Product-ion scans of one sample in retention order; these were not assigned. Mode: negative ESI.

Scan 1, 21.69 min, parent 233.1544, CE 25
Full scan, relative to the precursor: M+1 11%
233.154 100;
159.065 11;
188.942 7;
97.065 4;
164.925 3;
145.923 2;
116.920 2;
144.951 2

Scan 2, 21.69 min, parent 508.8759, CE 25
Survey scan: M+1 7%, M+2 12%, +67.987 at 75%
304.913 100;
174.955 31;
483.427 9;
420.158 8;
189.005 8;
261.930 7;
301.220 7;
111.124 7

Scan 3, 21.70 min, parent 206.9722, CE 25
162.982 100;
206.972 52;
118.992 13;
163.112 7;
121.028 4;
163.004 4;
164.894 4;
144.912 4;
163.077 3;
95.901 3;
131.090 3

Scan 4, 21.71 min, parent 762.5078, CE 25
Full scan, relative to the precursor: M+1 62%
301.217 100;
327.233 83;
255.233 64;
762.513 61;
283.241 38;
110.947 28;
356.431 24

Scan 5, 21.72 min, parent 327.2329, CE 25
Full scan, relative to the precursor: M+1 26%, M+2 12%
327.228 100;
283.243 54;
284.824 23;
258.783 23;
97.940 23;
251.304 20

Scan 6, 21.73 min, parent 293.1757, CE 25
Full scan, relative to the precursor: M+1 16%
236.105 100;
221.154 74;
293.178 63;
193.159 17;
220.147 17;
249.186 9;
110.955 6

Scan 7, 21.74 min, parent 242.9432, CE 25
174.955 100;
146.960 25;
225.148 4;
197.190 3

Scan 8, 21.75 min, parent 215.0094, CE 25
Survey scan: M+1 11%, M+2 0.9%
215.009 100;
215.127 1;
214.960 1

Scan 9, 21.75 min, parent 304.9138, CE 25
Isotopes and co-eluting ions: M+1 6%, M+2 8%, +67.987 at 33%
174.955 100;
146.960 16;
304.915 4;
276.921 3;
301.222 3

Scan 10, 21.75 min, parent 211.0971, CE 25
211.096 100;
167.143 69;
182.955 51;
167.107 50;
166.960 33;
167.070 27

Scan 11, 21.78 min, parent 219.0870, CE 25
145.049 100;
83.049 89;
158.892 35;
175.075 34;
175.111 32;
106.907 23;
77.879 21

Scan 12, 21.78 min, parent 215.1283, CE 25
215.009 100;
215.128 1;
215.059 1;
214.961 1;
214.970 1

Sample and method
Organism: Mus musculus
Instrument: Thermo Q Exactive Plus Orbitrap
Treatment: 24 h fasting, no NAC
Genotype: wild type
Material: liver
Method: negative mode, reversed phase C18
Sample: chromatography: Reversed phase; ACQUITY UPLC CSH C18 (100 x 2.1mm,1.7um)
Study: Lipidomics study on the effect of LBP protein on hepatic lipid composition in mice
